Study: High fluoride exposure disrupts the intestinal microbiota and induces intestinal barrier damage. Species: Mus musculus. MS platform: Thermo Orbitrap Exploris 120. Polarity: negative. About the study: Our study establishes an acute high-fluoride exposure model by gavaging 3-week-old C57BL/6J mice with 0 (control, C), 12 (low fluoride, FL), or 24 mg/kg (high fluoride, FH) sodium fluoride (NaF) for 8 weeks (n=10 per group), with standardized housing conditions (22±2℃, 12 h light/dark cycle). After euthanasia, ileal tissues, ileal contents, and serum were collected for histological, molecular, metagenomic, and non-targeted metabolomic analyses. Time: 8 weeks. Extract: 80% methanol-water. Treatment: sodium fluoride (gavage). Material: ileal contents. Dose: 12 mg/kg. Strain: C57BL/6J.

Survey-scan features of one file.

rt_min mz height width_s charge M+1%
0.62 608.2030 1.3e6 1 - -
0.62 315.0803 1.2e6 1 - -
0.62 74.0245 1.2e6 1 - -
0.62 389.1303 1.2e6 1 - -
0.62 119.0347 1.2e6 2 - -
0.62 355.1234 9.6e5 2 - -
0.62 717.2166 9.5e5 1 - -
0.62 287.0855 9.5e5 1 - -
0.62 343.1234 9.0e5 2 - -
0.62 698.2706 6.8e5 1 - -
0.62 143.0346 6.3e5 2 - -
0.62 271.1026 5.0e5 1 - -
0.62 279.0261 4.6e5 1 - -
0.62 548.1819 4.5e5 1 - -
0.62 271.0036 3.6e5 2 - -
0.62 658.2290 3.5e5 1 - -
0.62 266.0878 3.4e5 2 - -
0.62 466.1225 2.1e6 3 - -
0.62 306.0855 1.6e6 1 - -
0.62 203.0200 1.5e6 1 - -
0.62 562.1967 1.5e6 1 - -
0.62 304.0699 1.5e6 2 - -
0.62 503.1603 1.4e6 2 1 24
0.62 771.1741 1.4e6 1 - -
0.62 328.1239 1.4e6 2 - -
0.62 635.2137 1.3e6 1 - -
0.62 344.1007 1.3e6 1 - -
0.62 102.9565 1.2e6 1 - -
0.62 164.0382 1.1e6 2 - -
0.62 113.0241 1.1e6 2 - -
0.62 293.0411 1.0e6 1 - -
0.62 174.0879 9.2e5 2 - -
0.62 459.0873 8.7e5 1 - -
0.62 225.9858 6.6e5 1 - -
0.62 154.0175 6.2e5 1 - -
0.62 892.2095 5.3e5 3 - -
0.62 126.0028 5.1e5 2 - -
0.62 696.1612 5.0e5 1 - -
0.62 115.0397 3.4e5 3 - -
0.63 607.1245 2.4e6 1 1 35
0.63 326.1086 1.8e6 2 - -
0.63 181.9655 1.2e6 2 - -
0.63 206.0010 1.1e6 1 - -
0.63 474.1460 1.1e6 3 - -
0.63 189.9884 7.3e5 1 - -
0.63 870.2257 5.9e5 2 - -
0.63 247.0583 5.6e5 3 - -
0.63 708.1718 5.6e5 2 - -
0.63 307.1138 5.5e5 3 - -
0.63 613.1736 4.9e5 3 - -
0.63 183.9625 4.5e5 1 - -
0.63 929.3085 4.1e5 2 - -
0.63 250.0927 3.6e5 5 - -
0.63 305.0636 2.9e6 2 - -
0.63 553.1527 2.6e6 3 1 25
0.63 840.2659 2.6e6 2 1 46
0.63 275.0532 2.5e6 3 - -
0.63 480.1381 2.3e6 2 1 28
0.63 357.1027 1.3e6 4 - -
0.63 277.0687 1.0e6 2 - -
0.63 509.0797 9.8e5 1 - -
0.63 174.0453 9.4e5 4 - -
0.63 277.0503 8.5e5 3 - -
0.63 78.1324 8.3e5 2 - -
0.63 78.0220 7.9e5 1 - -
0.63 516.1600 7.8e5 3 - -
0.63 307.0606 6.9e5 2 - -
0.63 511.0771 6.9e5 2 - -
0.63 861.2709 6.0e5 2 - -
0.63 418.1112 5.8e5 4 - -
0.63 319.1140 5.8e5 6 - -
0.63 590.1967 5.7e5 1 - -
0.63 532.1735 5.6e5 3 - -
0.63 747.2303 5.4e5 2 - -
0.63 518.1579 5.3e5 1 - -
0.63 177.0401 4.9e5 6 - -
0.63 209.0805 4.4e5 9 - -
0.64 187.0374 2.7e6 3 - -
0.64 239.0766 2.5e6 5 1 12
0.64 449.0586 1.6e6 3 1 18
0.64 435.0432 1.6e6 4 - -
0.64 686.1330 1.5e6 2 1 28
0.64 437.0401 9.5e5 4 - -
0.64 530.1760 7.3e5 2 - -
0.64 258.0378 7.2e5 5 - -
0.64 213.0167 6.7e5 2 - -
0.64 333.0584 5.7e5 5 - -
0.64 866.2425 5.5e5 5 - -
0.64 774.2090 5.4e5 2 - -
0.64 921.2004 5.3e5 4 - -
0.64 692.1845 4.7e5 4 - -
0.64 205.0823 4.6e5 2 - -
0.64 658.1833 4.5e5 3 - -
0.64 736.1718 4.4e5 3 - -
0.64 656.2150 4.3e5 3 - -
0.64 189.0876 4.2e5 1 - -
0.64 175.0720 3.8e5 3 - -
0.64 895.2683 2.2e6 2 1 32
0.64 636.1971 1.9e6 3 1 26
0.64 955.2897 1.1e6 3 - -
